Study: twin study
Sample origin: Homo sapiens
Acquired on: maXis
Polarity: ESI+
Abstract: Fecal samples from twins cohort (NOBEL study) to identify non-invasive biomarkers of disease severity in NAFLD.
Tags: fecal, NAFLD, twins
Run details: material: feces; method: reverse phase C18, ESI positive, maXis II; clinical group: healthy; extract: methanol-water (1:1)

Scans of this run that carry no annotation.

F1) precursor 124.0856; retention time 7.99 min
m=83.086 h=42
m=97.007 h=41
m=97.040 h=46
m=115.965 h=25
m=124.085 h=999

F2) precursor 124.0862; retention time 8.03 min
m=83.060 h=73
m=124.087 h=999

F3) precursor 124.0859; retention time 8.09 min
m=83.057 h=123
m=124.087 h=999

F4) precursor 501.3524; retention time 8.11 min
m=115.078 h=31
m=237.118 h=24
m=265.249 h=22
m=277.297 h=23
m=357.276 h=22
m=375.239 h=28
m=375.285 h=369
m=375.356 h=24
m=376.287 h=99
m=501.357 h=999

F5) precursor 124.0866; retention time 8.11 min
m=123.090 h=115
m=124.038 h=106
m=124.088 h=999
m=124.542 h=31

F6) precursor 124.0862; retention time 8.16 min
m=84.055 h=94
m=124.086 h=999

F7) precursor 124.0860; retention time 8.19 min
m=116.970 h=42
m=124.086 h=999

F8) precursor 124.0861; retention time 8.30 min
m=123.090 h=116
m=123.959 h=32
m=124.039 h=36
m=124.086 h=999

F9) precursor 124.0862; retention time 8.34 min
m=123.005 h=32
m=123.088 h=139
m=123.969 h=51
m=124.039 h=173
m=124.088 h=999

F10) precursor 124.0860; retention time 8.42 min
m=107.060 h=112
m=124.086 h=999

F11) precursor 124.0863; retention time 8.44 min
m=123.091 h=72
m=124.024 h=20
m=124.042 h=21
m=124.087 h=999

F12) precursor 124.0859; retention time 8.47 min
m=83.058 h=135
m=84.051 h=42
m=124.087 h=999

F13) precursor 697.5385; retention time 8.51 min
m=147.118 h=22
m=158.083 h=27
m=229.161 h=25
m=309.693 h=25
m=323.258 h=111
m=397.279 h=37
m=414.302 h=96
m=695.459 h=28
m=695.520 h=30
m=697.537 h=999

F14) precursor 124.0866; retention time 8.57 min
m=96.058 h=16
m=124.087 h=999

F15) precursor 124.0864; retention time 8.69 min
m=83.064 h=30
m=124.087 h=999

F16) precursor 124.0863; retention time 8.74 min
m=123.064 h=21
m=123.090 h=113
m=123.960 h=10
m=124.036 h=83
m=124.086 h=999

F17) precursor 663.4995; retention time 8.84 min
m=181.095 h=26
m=198.994 h=27
m=334.242 h=31
m=403.263 h=43
m=404.672 h=30
m=421.266 h=114
m=422.265 h=41
m=576.455 h=39
m=577.458 h=65
m=663.491 h=999

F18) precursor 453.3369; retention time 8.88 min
m=97.063 h=89
m=187.037 h=999
m=188.046 h=67
m=191.035 h=99
m=195.975 h=60
m=240.085 h=48
m=325.169 h=54
m=413.258 h=70
m=451.219 h=64
m=453.343 h=573

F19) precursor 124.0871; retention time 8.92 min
m=83.059 h=37
m=124.088 h=999

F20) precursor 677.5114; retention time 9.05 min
m=106.048 h=32
m=128.033 h=107
m=348.256 h=64
m=373.292 h=58
m=435.285 h=257
m=436.291 h=62
m=590.473 h=100
m=591.480 h=59
m=659.504 h=46
m=677.511 h=999

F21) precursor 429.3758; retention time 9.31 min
m=137.095 h=58
m=163.112 h=115
m=165.092 h=768
m=191.108 h=64
m=205.122 h=109
m=219.140 h=130
m=233.157 h=72
m=303.231 h=66
m=427.305 h=62
m=429.377 h=999

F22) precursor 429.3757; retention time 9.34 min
m=163.112 h=118
m=164.083 h=48
m=165.092 h=798
m=166.092 h=111
m=177.092 h=66
m=205.122 h=115
m=219.139 h=73
m=247.170 h=61
m=303.234 h=52
m=429.376 h=999

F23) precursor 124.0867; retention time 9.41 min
m=83.060 h=82
m=124.086 h=999

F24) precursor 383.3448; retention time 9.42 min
m=133.087 h=55
m=159.092 h=55
m=171.090 h=104
m=172.102 h=65
m=180.114 h=55
m=186.119 h=313
m=187.123 h=404
m=188.130 h=70
m=199.129 h=77
m=383.344 h=999

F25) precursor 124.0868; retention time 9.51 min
m=98.077 h=45
m=124.088 h=999

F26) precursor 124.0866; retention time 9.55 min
m=83.062 h=100
m=124.086 h=999

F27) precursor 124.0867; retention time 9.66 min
m=123.085 h=85
m=123.964 h=47
m=124.036 h=166
m=124.087 h=999

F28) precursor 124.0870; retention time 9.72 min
m=83.060 h=144
m=124.088 h=999

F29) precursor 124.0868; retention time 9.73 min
m=83.057 h=42
m=124.088 h=999

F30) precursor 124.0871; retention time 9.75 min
m=83.059 h=32
m=124.088 h=999

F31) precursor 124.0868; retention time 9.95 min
m=83.061 h=26
m=124.087 h=999
